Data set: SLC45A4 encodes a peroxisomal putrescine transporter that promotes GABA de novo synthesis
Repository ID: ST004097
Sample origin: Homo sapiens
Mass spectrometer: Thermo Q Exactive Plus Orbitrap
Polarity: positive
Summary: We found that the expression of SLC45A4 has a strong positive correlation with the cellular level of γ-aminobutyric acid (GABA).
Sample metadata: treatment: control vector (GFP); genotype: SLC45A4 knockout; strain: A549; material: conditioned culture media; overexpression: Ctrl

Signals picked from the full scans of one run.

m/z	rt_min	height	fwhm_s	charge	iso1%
744.978	6.19	1.6e5	4	-	-
638.513	6.19	1.5e5	4	-	-
672.996	6.19	1.4e5	9	-	-
742.966	6.19	1.4e5	7	-	-
522.950	6.19	1.3e5	2	-	-
715.956	6.19	1.3e5	3	-	-
446.956	6.19	1.1e5	3	-	-
432.716	6.19	1.0e5	3	-	-
554.999	6.19	9.6e4	3	-	-
943.924	6.20	2.5e5	2	-	-
960.963	6.20	2.5e5	5	-	-
777.969	6.20	2.3e5	4	-	-
727.437	6.20	2.2e5	7	2	81
543.998	6.20	2.1e5	7	-	-
748.949	6.20	2.0e5	7	-	-
650.995	6.20	2.0e5	5	-	-
830.951	6.20	1.9e5	6	-	-
364.952	6.20	1.8e5	16	-	-
528.479	6.20	1.8e5	7	-	-
908.483	6.20	1.7e5	2	-	-
590.003	6.20	1.5e5	2	-	-
719.928	6.20	1.3e5	5	-	-
626.001	6.20	1.3e5	5	-	-
106.046	6.20	1.2e5	6	-	-
891.443	6.20	1.2e5	3	-	-
797.459	6.20	2.5e5	5	-	-
82.027	6.20	1.7e5	11	-	-
354.009	6.20	1.7e5	8	-	-
123.003	6.20	1.6e5	6	-	-
543.941	6.20	1.5e5	6	-	-
696.468	6.20	1.3e5	3	-	-
821.420	6.20	1.2e5	2	-	-
348.895	6.20	8.2e4	3	-	-
486.488	6.21	2.5e5	6	-	-
272.006	6.21	2.2e5	9	-	-
809.941	6.21	2.1e5	7	-	-
498.990	6.21	2.0e5	8	-	-
984.924	6.21	1.4e5	3	-	-
604.433	6.21	1.3e5	2	-	-
123.055	6.21	1.1e5	4	-	-
190.003	6.21	9.4e4	4	-	-
231.084	6.21	7.7e4	2	-	-
393.209	6.21	2.2e5	12	-	-
147.998	6.21	1.8e5	16	-	-
458.970	6.21	1.7e5	10	-	-
656.913	6.21	1.6e5	9	-	-
801.930	6.21	1.3e5	2	-	-
469.449	6.21	1.3e5	5	-	-
338.990	6.21	1.2e5	2	-	-
902.922	6.22	2.5e5	4	-	-
551.939	6.22	2.3e5	5	-	-
563.933	6.22	1.6e5	2	-	-
493.013	6.22	1.5e5	11	-	-
385.277	6.22	1.2e5	2	-	-
739.418	6.22	1.1e5	3	-	-
646.912	6.22	2.2e5	9	-	-
130.958	6.22	2.0e5	16	-	-
492.908	6.22	1.7e5	5	-	-
189.970	6.22	1.6e5	14	-	-
299.009	6.22	1.2e5	4	-	-
668.893	6.22	1.2e5	4	-	-
607.960	6.22	1.2e5	4	-	-
486.976	6.22	1.2e5	6	-	-
132.003	6.23	2.3e5	7	-	-
187.080	6.23	1.6e5	2	-	-
269.144	6.23	1.3e5	3	-	-
518.014	6.23	1.3e5	7	-	-
120.987	6.23	8.4e4	9	-	-
135.003	6.23	2.5e5	14	-	-
580.958	6.23	2.3e5	3	-	-
952.941	6.23	2.1e5	9	-	-
810.917	6.23	1.7e5	4	-	-
787.959	6.23	1.6e5	9	-	-
222.071	6.23	1.5e5	10	-	-
361.234	6.23	1.3e5	8	-	-
951.965	6.23	1.2e5	7	-	-
435.988	6.23	1.2e5	3	-	-
131.085	6.23	9.9e4	3	-	-
954.920	6.23	9.3e4	3	-	-
189.073	6.24	1.5e5	6	-	-
386.078	6.24	1.3e5	2	-	-
400.306	6.24	1.2e5	3	-	-
592.938	6.24	2.1e5	2	-	-
465.207	6.24	2.0e5	10	-	-
225.205	6.24	1.7e5	9	-	-
203.053	6.24	1.4e5	3	-	-
103.062	6.24	1.3e5	6	-	-
229.025	6.24	1.3e5	4	-	-
284.993	6.24	1.2e5	3	-	-
437.235	6.24	1.1e5	8	-	-
582.273	6.24	1.0e5	3	-	-
614.954	6.24	1.0e5	5	-	-
322.970	6.24	7.6e4	3	-	-
602.922	6.24	7.4e4	3	-	-
337.967	6.25	2.5e5	9	-	-
533.909	6.25	2.4e5	2	-	-
141.071	6.25	2.1e5	4	-	-
411.010	6.25	1.9e5	14	-	-
574.910	6.25	1.7e5	11	-	-
321.950	6.25	1.5e5	10	-	-
750.896	6.25	1.5e5	9	-	-
251.952	6.25	1.5e5	8	-	-
628.886	6.25	1.4e5	6	-	-
790.914	6.25	1.3e5	3	-	-
84.064	6.25	1.2e5	380	-	-
740.894	6.25	1.1e5	3	-	-
287.146	6.25	1.0e5	9	-	-
481.916	6.25	9.0e4	4	-	-
520.969	6.25	7.7e4	3	-	-
268.862	6.25	2.2e5	3	-	-
377.945	6.25	1.0e5	6	-	-
501.973	6.25	8.8e4	5	-	-
690.938	6.25	8.6e4	2	-	-
271.115	6.26	6.9e4	5	-	-
604.923	6.26	1.6e5	4	-	-
482.906	6.27	2.3e5	4	-	-
522.924	6.27	1.8e5	9	-	-
156.042	6.27	1.8e5	3	-	-
626.909	6.27	1.7e5	6	-	-
338.108	6.27	1.4e5	15	-	-
345.988	6.27	1.2e5	5	-	-
520.920	6.27	1.0e5	7	-	-
504.888	6.27	9.7e4	3	-	-
285.142	6.27	9.1e4	9	-	-
333.955	6.27	8.9e4	4	-	-
106.046	6.27	8.7e4	6	-	-
399.177	6.27	8.1e4	3	-	-
602.948	6.27	1.8e5	4	-	-
438.916	6.27	1.5e5	7	-	-
389.229	6.27	1.3e5	6	-	-
177.038	6.27	1.1e5	3	-	-
459.949	6.27	8.0e4	2	-	-
243.120	6.27	7.7e4	9	-	-
710.890	6.27	5.9e4	4	-	-
176.054	6.28	2.1e5	4	-	-
155.056	6.28	9.4e4	4	-	-
269.136	6.28	1.4e5	4	-	-
92.037	6.28	1.1e5	139	-	-
286.126	6.28	8.5e4	9	-	-
263.985	6.28	7.2e4	8	-	-
177.134	6.29	1.9e5	3	-	-
438.942	6.30	1.7e5	7	-	-
252.928	6.30	1.6e5	8	-	-
446.956	6.30	8.9e4	3	-	-
617.886	6.30	7.2e4	9	-	-
377.214	6.30	5.9e4	1	-	-
317.208	6.30	2.1e5	7	-	-
239.089	6.30	2.1e5	14	-	-
218.108	6.30	1.9e5	14	-	-
400.903	6.30	1.8e5	10	-	-
524.904	6.30	1.7e5	8	-	-
544.906	6.30	1.5e5	9	-	-
422.885	6.30	1.3e5	6	-	-
197.090	6.30	1.3e5	5	-	-
242.100	6.30	1.2e5	5	-	-
245.136	6.30	1.1e5	8	-	-
248.170	6.30	6.5e4	12	-	-
712.870	6.30	4.9e4	3	-	-
107.967	6.31	2.1e5	55	-	-
172.058	6.31	1.8e5	6	-	-
233.099	6.31	1.4e5	15	-	-
356.913	6.31	1.3e5	8	-	-
360.924	6.31	9.7e4	5	-	-
313.235	6.31	9.3e4	7	-	-
201.110	6.31	7.9e4	7	-	-
566.888	6.31	6.2e4	3	-	-
246.103	6.31	5.9e4	2	-	-
303.141	6.31	5.8e4	8	-	-
577.871	6.31	5.3e4	9	-	-
187.094	6.31	5.2e4	8	-	-
546.885	6.31	1.3e5	7	-	-
229.129	6.32	2.3e5	6	-	-
241.116	6.32	1.3e5	11	-	-
333.152	6.32	1.1e5	16	-	-
484.885	6.32	1.0e5	5	-	-
295.934	6.32	8.0e4	10	-	-
269.208	6.32	7.6e4	7	-	-
213.110	6.32	5.2e4	8	-	-
377.178	6.32	5.0e4	6	-	-
281.957	6.32	4.6e4	3	-	-
129.052	6.32	7.6e4	6	-	-
198.951	6.32	5.4e4	10	-	-
462.903	6.33	2.0e5	7	-	-
302.974	6.33	1.3e5	14	-	-
340.882	6.33	1.3e5	7	-	-
257.136	6.33	6.2e4	5	-	-
289.162	6.33	6.1e4	12	-	-
465.267	6.33	4.3e4	3	-	-
382.906	6.33	4.3e4	3	-	-
206.027	6.33	1.2e5	20	-	-
358.918	6.33	1.2e5	9	-	-
548.865	6.33	1.0e5	7	-	-
486.865	6.33	1.0e5	7	-	-
464.883	6.33	1.0e5	7	-	-
273.094	6.33	8.8e4	9	-	-
570.847	6.33	6.6e4	7	-	-
200.237	6.33	5.5e4	57	-	-
268.860	6.33	5.5e4	2	-	-
208.939	6.33	5.1e4	7	-	-
279.939	6.33	5.1e4	11	-	-
